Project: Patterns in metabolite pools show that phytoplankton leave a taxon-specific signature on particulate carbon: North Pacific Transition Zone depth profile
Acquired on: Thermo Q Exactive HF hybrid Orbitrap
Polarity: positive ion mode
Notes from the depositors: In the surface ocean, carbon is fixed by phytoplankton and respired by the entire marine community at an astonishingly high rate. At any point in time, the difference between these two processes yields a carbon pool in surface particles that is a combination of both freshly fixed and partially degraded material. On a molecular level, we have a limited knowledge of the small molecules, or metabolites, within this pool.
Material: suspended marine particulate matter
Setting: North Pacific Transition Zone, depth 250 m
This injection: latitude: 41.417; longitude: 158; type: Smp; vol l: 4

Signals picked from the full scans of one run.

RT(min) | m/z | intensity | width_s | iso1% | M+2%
12.06 | 210.087 | 4.8e4 | 164 | - | -
12.06 | 238.052 | 4.7e4 | 6 | - | -
12.06 | 252.083 | 4.3e4 | 7 | - | -
12.06 | 165.051 | 4.2e4 | 14 | - | -
12.06 | 176.082 | 2.9e4 | 25 | - | -
12.06 | 315.301 | 2.6e4 | 12 | - | -
12.08 | 76.040 | 1.2e5 | 9 | - | -
12.08 | 152.036 | 8.3e4 | 153 | - | -
12.08 | 180.062 | 5.4e4 | 8 | - | -
12.08 | 182.024 | 5.2e4 | 38 | - | -
12.08 | 165.102 | 4.8e4 | 97 | - | -
12.08 | 223.097 | 3.3e4 | 43 | - | -
12.08 | 96.058 | 2.6e4 | 13 | - | -
12.08 | 240.986 | 2.6e4 | 9 | - | -
12.08 | 244.119 | 2.5e4 | 6 | - | -
12.09 | 370.234 | 3.2e4 | 116 | - | -
12.09 | 91.030 | 3.1e4 | 67 | - | -
12.09 | 107.050 | 2.7e4 | 37 | - | -
12.11 | 240.998 | 2.8e4 | 39 | - | -
12.11 | 156.102 | 2.7e4 | 22 | - | -
12.12 | 183.037 | 4.8e4 | 10 | - | -
12.12 | 91.095 | 2.8e4 | 218 | - | -
12.12 | 208.039 | 2.6e4 | 22 | - | -
12.14 | 105.043 | 1.2e5 | 69 | - | -
12.14 | 241.155 | 9.6e4 | 130 | - | -
12.14 | 82.053 | 4.3e4 | 132 | - | -
12.14 | 180.999 | 3.9e4 | 128 | - | -
12.14 | 161.096 | 3.8e4 | 84 | - | -
12.14 | 180.102 | 2.9e4 | 66 | - | -
12.14 | 142.123 | 2.5e4 | 28 | - | -
12.15 | 228.196 | 6.3e4 | 228 | - | -
12.15 | 277.199 | 4.4e4 | 128 | - | -
12.15 | 251.985 | 3.4e4 | 97 | - | -
12.15 | 496.918 | 2.6e4 | 6 | - | -
12.15 | 280.999 | 2.5e4 | 17 | - | -
12.15 | 257.165 | 2.5e4 | 9 | - | -
12.17 | 153.102 | 3.9e4 | 228 | - | -
12.18 | 190.050 | 3.9e4 | 146 | - | -
12.18 | 120.973 | 2.9e4 | 39 | - | -
12.18 | 177.113 | 2.9e4 | 27 | - | -
12.18 | 124.112 | 2.7e4 | 130 | - | -
12.20 | 94.546 | 1.2e5 | 18 | - | -
12.20 | 111.067 | 7.9e4 | 216 | - | -
12.20 | 501.914 | 4.3e4 | 50 | - | -
12.20 | 223.021 | 2.8e4 | 27 | - | -
12.20 | 647.884 | 2.4e4 | 14 | - | -
12.23 | 146.129 | 6.5e4 | 90 | - | -
12.23 | 125.091 | 6.3e4 | 209 | - | -
12.23 | 115.059 | 3.7e4 | 26 | - | -
12.23 | 144.113 | 3.5e4 | 11 | - | -
12.23 | 105.034 | 3.5e4 | 116 | - | -
12.23 | 124.004 | 3.3e4 | 62 | - | -
12.23 | 222.149 | 3.1e4 | 72 | - | -
12.23 | 219.989 | 3.0e4 | 29 | - | -
12.24 | 176.103 | 4.6e4 | 9 | - | -
12.24 | 159.077 | 3.6e4 | 9 | - | -
12.24 | 232.984 | 3.4e4 | 51 | - | -
12.24 | 141.001 | 2.6e4 | 11 | - | -
12.26 | 148.106 | 5.8e4 | 123 | - | -
12.26 | 175.098 | 3.5e4 | 215 | - | -
12.28 | 348.070 | 6.1e4 | 12 | - | -
12.28 | 375.037 | 4.9e4 | 10 | - | -
12.28 | 562.022 | 4.8e4 | 12 | - | -
12.28 | 175.071 | 4.7e4 | 6 | - | -
12.28 | 138.091 | 3.3e4 | 226 | - | -
12.28 | 144.102 | 3.2e4 | 216 | - | -
12.28 | 193.063 | 3.2e4 | 17 | - | -
12.28 | 95.049 | 2.7e4 | 21 | - | -
12.28 | 164.118 | 2.7e4 | 21 | - | -
12.28 | 155.118 | 2.6e4 | 17 | - | -
12.29 | 141.047 | 1.2e5 | 9 | - | -
12.29 | 352.059 | 7.7e4 | 9 | - | -
12.29 | 564.144 | 4.9e4 | 10 | - | -
12.29 | 136.076 | 3.0e4 | 36 | - | -
12.29 | 269.125 | 2.9e4 | 9 | - | -
12.29 | 328.978 | 2.7e4 | 30 | - | -
12.31 | 92.071 | 6.6e4 | 214 | - | -
12.31 | 415.017 | 3.1e4 | 12 | - | -
12.32 | 193.109 | 3.6e4 | 143 | - | -
12.32 | 318.112 | 3.4e4 | 154 | - | -
12.32 | 502.915 | 2.5e4 | 10 | - | -
12.34 | 202.108 | 4.1e4 | 21 | - | -
12.34 | 244.119 | 2.7e4 | 14 | - | -
12.35 | 199.998 | 2.8e4 | 16 | - | -
12.35 | 500.949 | 2.5e4 | 11 | - | -
12.37 | 169.122 | 2.6e4 | 50 | - | -
12.38 | 119.069 | 2.9e4 | 43 | - | -
12.40 | 414.980 | 3.8e4 | 19 | - | -
12.40 | 649.884 | 3.0e4 | 6 | - | -
12.41 | 296.046 | 1.5e5 | 214 | - | -
12.41 | 543.942 | 3.3e4 | 24 | - | -
12.41 | 107.050 | 2.6e4 | 5 | - | -
12.43 | 313.176 | 6.0e4 | 146 | - | -
12.43 | 170.118 | 4.3e4 | 58 | - | -
12.43 | 181.097 | 2.5e4 | 59 | - | -
12.44 | 252.083 | 8.9e4 | 7 | - | -
12.44 | 149.082 | 6.3e4 | 218 | - | -
12.44 | 188.128 | 2.7e4 | 29 | - | -
12.44 | 181.122 | 2.5e4 | 27 | - | -
12.46 | 292.063 | 3.1e4 | 4 | - | -
